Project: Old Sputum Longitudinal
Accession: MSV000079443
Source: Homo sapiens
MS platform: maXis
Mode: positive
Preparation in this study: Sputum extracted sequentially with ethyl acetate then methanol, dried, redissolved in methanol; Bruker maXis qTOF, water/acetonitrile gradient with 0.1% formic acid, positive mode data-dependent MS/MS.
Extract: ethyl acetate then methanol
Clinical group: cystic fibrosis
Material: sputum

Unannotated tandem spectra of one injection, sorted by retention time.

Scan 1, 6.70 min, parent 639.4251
mz,intensity
184.0642,410
195.0974,416
212.0667,378
247.2042,365
361.2313,352
449.2397,359
513.2399,378
513.2805,359
525.4542,359
581.2352,987
582.2482,999
583.2432,615
634.7995,359
637.2874,384

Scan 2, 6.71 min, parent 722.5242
mz,intensity
133.0772,198
149.0895,104
184.0674,999
185.0677,198
209.1160,84
263.1943,90
300.9323,97
341.2917,97
441.2968,139
443.2382,98
463.1262,95
541.2041,97
556.2571,93
569.6726,93

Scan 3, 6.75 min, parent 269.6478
mz,intensity
98.0209,296
123.0734,291
134.0344,351
136.9234,999
151.0491,357
154.9362,812
172.0578,329
172.9462,318
182.0104,274
192.9514,384
224.0197,269
228.9745,274
240.0001,274
254.2355,324

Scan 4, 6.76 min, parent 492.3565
mz,intensity
155.0017,216
226.9325,216
319.3317,208
319.9969,226
320.3273,999
321.3293,377
338.3448,435
339.3354,205
418.2984,234
448.2872,284
459.2113,288
462.2341,205
477.2143,205
480.2537,205

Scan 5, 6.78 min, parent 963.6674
mz,intensity
461.1975,290
464.3218,296
469.3609,279
478.3245,307
482.2792,290
482.3234,999
483.3254,636
496.2999,318
524.3636,290
547.3452,296
562.2940,329
572.2734,268
604.5812,285
647.9859,363

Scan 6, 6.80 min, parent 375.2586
mz,intensity
129.0759,692
149.0556,922
150.1264,861
232.0142,676
234.1313,661
237.1058,999
248.0843,891
256.1523,800
270.2630,938
311.2951,876
331.2195,661
335.1729,891
337.2026,692
349.2625,876

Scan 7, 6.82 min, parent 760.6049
mz,intensity
58.0074,65
71.9292,57
145.8906,51
159.1361,52
168.0573,50
184.0673,999
185.0739,105
186.0728,56
257.2681,60
314.2826,56
523.0180,51
674.2741,52
697.5383,56
724.4868,50

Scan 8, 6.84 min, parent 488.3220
mz,intensity
120.9682,260
176.9857,999
211.2449,264
284.7384,242
291.2547,273
320.3301,634
320.3747,242
381.2244,229
427.2636,396
445.2644,933
446.2647,321
447.2827,840
448.3022,422
485.4304,246

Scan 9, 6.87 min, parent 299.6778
mz,intensity
81.9793,802
104.1009,999
112.9833,863
123.1088,893
135.1106,818
139.0257,848
149.0289,848
167.0348,833
172.9568,863
173.1296,893
210.0824,833
220.9485,923
256.7193,893
297.2269,893

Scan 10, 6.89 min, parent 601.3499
mz,intensity
95.0767,74
109.0934,77
155.0038,175
173.0132,41
245.1563,44
261.0362,63
262.9212,41
264.2682,41
317.0618,42
335.0659,52
341.3018,999
342.3024,241
429.3157,46
528.2534,44

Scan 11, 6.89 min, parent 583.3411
mz,intensity
54.9496,402
98.9752,486
104.0988,363
109.0922,435
138.0490,380
155.0044,921
155.0760,385
270.2742,508
341.3037,999
343.1466,340
397.1822,335
458.2196,329
477.2350,318
508.8411,385

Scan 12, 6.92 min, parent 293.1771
mz,intensity
120.9307,273
121.0992,263
136.9248,999
140.9181,312
154.9348,439
154.9596,263
158.9291,268
160.9682,229
168.9713,244
172.9480,288
190.9539,249
192.9524,229
216.9768,327
259.0930,263

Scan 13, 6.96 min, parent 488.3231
mz,intensity
120.9606,206
164.0067,93
176.9874,598
194.9966,120
234.9050,99
270.9227,88
294.3063,87
320.3274,186
338.3421,95
365.3026,131
427.2621,168
445.2642,999
446.2706,231
479.2515,122

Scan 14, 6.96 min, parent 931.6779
mz,intensity
142.0197,110
158.9653,120
421.2801,110
423.2837,107
448.3078,105
466.3274,999
467.3331,320
468.3322,207
553.2529,306
553.2913,107
654.3931,112
724.9092,105
745.3693,108
794.5008,107

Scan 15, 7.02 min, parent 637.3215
mz,intensity
89.9996,325
158.9555,391
161.1100,337
184.0619,319
296.2026,319
312.1841,451
337.0177,343
393.0900,349
443.1504,319
473.1743,325
491.3550,385
525.1796,638
532.3920,361
581.2368,999

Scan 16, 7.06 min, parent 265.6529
mz,intensity
67.0632,546
108.0786,474
112.9920,536
118.9111,566
119.0804,999
133.0947,474
136.9201,505
169.1242,598
172.9464,463
181.0884,443
192.9499,587
193.9516,505
231.0636,639
242.0638,484

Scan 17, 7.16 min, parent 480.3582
mz,intensity
98.9728,189
155.0044,451
189.0071,179
209.1911,206
252.1053,199
300.9326,183
308.3293,999
309.3301,421
326.3404,375
379.9475,196
387.8098,196
406.3066,242
457.8456,186
477.3203,262

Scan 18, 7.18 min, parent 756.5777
mz,intensity
124.9946,79
184.0688,999
185.0705,71
244.1046,69
313.2659,72
337.2682,143
348.1959,79
349.2101,75
420.3289,72
426.2395,68
504.3321,68
697.4696,89
698.4835,85
754.6094,74

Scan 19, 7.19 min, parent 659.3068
mz,intensity
214.9620,680
222.0732,680
224.1386,999
339.2948,833
347.1789,694
376.3293,763
395.6726,999
405.7844,902
426.8265,680
513.7307,804
526.3296,680
561.1282,777
607.3814,694
638.3376,916

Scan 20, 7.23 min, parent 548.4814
mz,intensity
104.0968,627
120.0835,651
135.0707,732
189.1245,662
195.0002,604
219.1664,685
252.1334,697
263.1181,651
264.1453,790
304.7234,616
337.1969,999
358.0658,662
373.1331,651
510.2514,593

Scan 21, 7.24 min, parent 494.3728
mz,intensity
126.0558,102
155.0066,271
202.1155,95
320.3250,165
321.3291,110
322.3448,999
322.3925,193
323.3469,303
340.3573,150
341.3538,128
343.1933,105
385.8690,95
420.3249,115
476.3416,171

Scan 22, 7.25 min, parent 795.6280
mz,intensity
51.9933,42
138.0469,42
184.0675,999
185.0698,118
406.2706,47
480.3983,45
508.2722,47
559.4626,45
604.5295,42
606.5518,100
607.5527,96
679.3359,42
736.5261,58
737.5376,61

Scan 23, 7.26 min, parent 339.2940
mz,intensity
104.9940,515
148.0007,328
163.0982,336
175.0564,320
185.1157,320
193.1211,403
195.0836,425
222.1566,336
225.1282,447
247.0823,425
269.1518,336
320.1857,388
337.1986,999
337.2307,358

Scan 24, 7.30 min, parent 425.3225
mz,intensity
162.9382,490
198.9738,472
220.9353,619
240.0188,463
276.0434,481
296.1747,518
331.2070,536
382.2154,546
386.2049,564
405.1602,546
416.3013,518
416.8015,999
417.3182,629
417.8120,490

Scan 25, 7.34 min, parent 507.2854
mz,intensity
149.1236,727
184.0644,954
210.8981,999
317.1883,863
331.2050,712
336.3628,878
344.2056,833
352.3683,833
365.8216,924
369.3247,712
425.2998,848
443.2471,863
446.2806,712
504.2298,712

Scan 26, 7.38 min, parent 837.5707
mz,intensity
159.1333,34
184.0685,81
207.9925,31
361.2719,42
446.2716,31
507.2691,999
507.3658,31
508.2741,373
509.2759,123
510.1570,35
511.2720,31
564.8534,35
777.5919,32
835.6605,36

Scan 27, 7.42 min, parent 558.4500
mz,intensity
104.0991,234
184.0691,238
256.2615,999
257.2569,284
301.2080,280
321.0691,296
331.2100,321
415.2943,313
449.1132,238
451.4901,238
490.3629,378
501.3204,234
553.9508,280
555.2668,337

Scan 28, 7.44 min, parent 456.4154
mz,intensity
85.0191,471
123.1175,364
156.0537,396
200.1948,879
201.1151,346
212.0117,408
219.2098,352
256.2577,999
283.2579,452
284.2583,490
331.2227,446
397.3460,352
416.9988,459
417.0841,509

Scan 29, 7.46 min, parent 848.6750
mz,intensity
115.1061,125
144.0865,125
183.9671,120
184.0681,999
185.0669,136
186.0726,118
207.9956,122
369.1893,111
387.2652,147
510.1439,145
706.5042,116
789.5745,118
845.6289,129
846.5599,143

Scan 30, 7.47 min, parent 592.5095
mz,intensity
88.0713,654
127.1033,700
147.0921,689
181.0776,643
184.0832,735
251.1584,689
298.3043,861
360.2528,654
426.3044,620
426.9835,884
427.3313,700
478.3723,677
589.3882,999
590.3785,804

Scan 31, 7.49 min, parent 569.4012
mz,intensity
242.2093,357
277.1741,480
279.1887,999
301.6993,335
313.1774,396
321.2192,307
329.1724,357
333.2430,368
417.7838,307
427.3209,352
427.8022,301
490.3638,346
560.3993,307
567.3203,368

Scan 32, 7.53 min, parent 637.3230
mz,intensity
245.0878,115
304.2755,128
329.1728,115
331.1249,117
353.2607,181
381.2716,119
393.0783,185
397.2734,126
525.1742,421
526.1749,132
527.1841,190
581.2374,999
582.2465,505
627.8660,126

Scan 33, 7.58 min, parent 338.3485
mz,intensity
103.0741,335
125.0524,292
133.0917,351
171.2132,330
195.0835,259
205.7919,238
224.1221,999
225.1288,238
280.2505,248
313.1438,265
319.1952,243
321.2078,259
331.2082,248
336.2466,400

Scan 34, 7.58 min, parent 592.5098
mz,intensity
74.9212,715
132.0059,589
203.0894,683
298.3098,936
299.3261,715
309.2795,578
339.2864,999
353.2722,620
427.8058,757
495.2231,599
507.2896,578
533.2357,599
542.5378,599
578.1851,620

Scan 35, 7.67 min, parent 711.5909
mz,intensity
184.0699,154
339.2352,57
341.3101,61
353.2620,999
354.2648,230
373.2485,61
378.3329,71
381.2931,796
382.2958,297
392.7827,90
405.2762,55
571.9495,63
639.3392,59
640.6981,56

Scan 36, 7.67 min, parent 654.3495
mz,intensity
104.1033,587
153.0879,503
195.0724,442
294.1750,435
295.1859,473
309.1292,450
333.1882,496
339.2132,579
340.2267,618
356.7418,442
393.2588,648
465.2737,442
581.2415,884
637.3049,999

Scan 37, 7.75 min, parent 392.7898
mz,intensity
105.0613,294
126.0154,305
149.0166,999
150.0214,368
180.9598,400
247.0854,305
269.1486,305
293.1829,326
322.2039,326
331.2214,294
357.2263,368
371.2870,310
391.1266,352
391.2686,342

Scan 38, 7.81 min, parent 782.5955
mz,intensity
86.1014,68
184.0669,999
230.1994,74
265.2397,70
337.2701,181
338.2694,160
434.3121,69
446.3376,145
494.3165,80
641.5852,146
721.5120,120
723.4866,80
779.5439,90
780.5712,105

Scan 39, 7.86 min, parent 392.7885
mz,intensity
109.0945,595
139.0023,595
141.8148,659
149.0156,808
150.0167,978
159.0532,627
167.0307,606
249.1289,744
313.1947,957
319.7020,701
321.2114,935
339.2152,648
345.2067,670
351.1688,999

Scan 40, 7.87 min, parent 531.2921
mz,intensity
107.0756,385
119.0790,509
156.0415,470
248.1783,359
248.2504,385
249.1415,372
253.1868,385
314.6988,372
339.1710,359
339.2195,999
357.1482,418
362.3893,379
405.7854,477
464.3573,600

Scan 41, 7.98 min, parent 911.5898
mz,intensity
184.0642,55
358.3783,38
485.9341,46
505.3423,39
506.2596,49
532.9969,38
553.1552,34
553.2532,999
553.4125,37
554.2575,508
555.2695,151
572.3064,41
700.0143,34
772.6530,36

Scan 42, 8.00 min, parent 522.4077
mz,intensity
112.0210,379
142.0237,410
154.9992,385
176.1345,341
295.1892,385
332.2336,459
343.1908,410
350.3702,800
351.3786,999
362.0409,372
366.2855,372
368.3871,707
369.3931,552
464.3420,552

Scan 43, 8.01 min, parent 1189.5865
mz,intensity
184.0722,214
321.1581,211
546.3676,164
547.3632,196
548.3877,171
553.2521,999
554.2537,301
554.4705,203
555.2719,196
732.2817,185
768.6042,211
833.6543,156
835.1650,189
851.3240,182

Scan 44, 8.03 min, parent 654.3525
mz,intensity
147.1130,118
301.2061,113
314.0637,113
314.6987,140
335.2152,243
339.2845,162
478.3304,205
495.8480,142
578.4584,120
581.2371,529
582.2392,387
637.3008,999
638.3091,296
642.8710,138

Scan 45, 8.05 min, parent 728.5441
mz,intensity
146.9732,212
184.0684,999
247.1701,116
337.2750,144
363.2811,176
365.3008,135
418.7890,162
426.3263,135
445.8144,154
490.3582,122
592.5715,136
653.4707,104
659.2829,122
669.4393,149

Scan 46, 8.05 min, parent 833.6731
mz,intensity
161.1326,353
168.0573,394
184.0663,940
261.2757,394
313.2112,388
339.2407,353
361.2697,999
362.2729,652
660.2977,564
689.2921,388
752.5022,370
774.5891,452
775.5788,364
777.5171,429

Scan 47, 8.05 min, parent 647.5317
mz,intensity
184.0659,999
216.1398,188
255.1185,170
285.0878,160
293.1458,234
329.1906,163
332.2886,204
336.2206,173
392.8034,176
497.1028,157
517.7714,194
563.9232,194
603.1882,179
635.3269,160

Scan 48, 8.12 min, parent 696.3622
mz,intensity
184.0688,613
339.2791,410
364.2932,243
381.2923,633
382.3133,326
425.3120,283
426.3217,366
478.3268,458
492.3938,290
504.3477,255
581.2328,374
637.2985,768
659.2860,999
677.3001,346

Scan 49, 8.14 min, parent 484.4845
mz,intensity
187.8382,72
200.1956,464
201.1989,127
228.2274,999
229.2282,140
246.2383,79
247.2427,123
255.2284,261
256.2581,136
283.2600,752
284.2610,119
311.2002,73
311.2896,646
312.2905,110

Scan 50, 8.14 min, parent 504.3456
mz,intensity
109.0924,805
161.0391,791
228.2234,902
228.9814,860
253.1350,902
275.9377,722
326.9497,888
330.1593,930
332.1752,749
341.3067,736
343.2465,999
443.2554,763
449.2781,722
450.3034,777

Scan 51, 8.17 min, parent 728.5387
mz,intensity
133.0849,64
146.9751,89
184.0672,999
339.2862,92
363.2859,92
524.4835,100
545.4594,84
546.4538,66
589.5399,65
591.5722,213
592.5679,72
634.0983,65
669.4525,119
670.4536,67

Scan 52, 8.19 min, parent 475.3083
mz,intensity
135.0407,340
153.0497,555
154.0540,196
229.1620,170
251.0439,679
252.0410,349
252.0703,186
269.0474,189
307.1045,999
308.1122,519
363.1688,545
364.1724,264
365.1793,375
472.3676,229

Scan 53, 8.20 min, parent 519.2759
mz,intensity
109.0237,538
186.0671,437
203.1178,421
204.0831,461
219.0921,468
248.1279,523
256.1330,453
329.2054,554
350.3735,999
369.3918,671
448.3536,757
457.3063,632
462.2961,445
517.3840,523

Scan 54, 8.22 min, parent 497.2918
mz,intensity
120.8741,622
185.0755,778
253.1017,739
335.2224,635
337.1555,778
337.2505,701
347.1728,765
351.0574,791
365.1641,635
370.2841,635
385.1546,635
423.8819,688
441.2133,999
441.2200,934

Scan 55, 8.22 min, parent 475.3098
mz,intensity
134.9970,167
172.9833,158
214.0449,185
251.0434,559
278.8940,173
307.1062,911
308.1163,264
325.1233,267
325.2150,176
341.2337,179
353.2378,190
363.1673,999
365.2401,182
473.3289,167

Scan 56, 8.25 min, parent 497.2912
mz,intensity
177.0815,658
184.0726,682
191.1247,633
195.9880,926
233.2220,706
247.1264,706
255.1308,706
264.2622,670
308.1440,670
339.2004,646
370.7854,731
435.3785,767
441.2157,999
469.3215,633

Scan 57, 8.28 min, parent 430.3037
mz,intensity
119.0824,633
142.8638,799
166.0783,666
167.0115,633
195.1124,610
199.0972,644
219.2039,599
271.0874,610
311.2972,999
357.2304,566
387.4450,566
419.2567,566
427.7769,666
428.3197,577

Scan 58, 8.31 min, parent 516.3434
mz,intensity
138.0518,585
174.1232,575
202.1146,827
230.1135,686
237.2273,636
248.1243,999
249.1277,555
252.1274,555
265.2623,575
266.1404,968
268.1541,666
376.2105,605
384.3618,605
456.2978,676

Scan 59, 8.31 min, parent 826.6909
mz,intensity
105.8889,39
181.0054,38
184.0681,999
184.1030,36
185.0695,83
186.0686,64
194.1178,40
197.2209,36
205.1903,41
408.2297,42
459.3750,41
822.6281,68
823.6394,131
824.6516,125

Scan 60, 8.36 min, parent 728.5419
mz,intensity
146.9759,160
184.0681,999
363.2895,55
367.3123,133
372.2886,53
381.2968,59
508.3932,54
545.4580,111
546.4542,58
591.5717,118
669.4448,240
670.4456,74
684.2323,56
685.2274,81
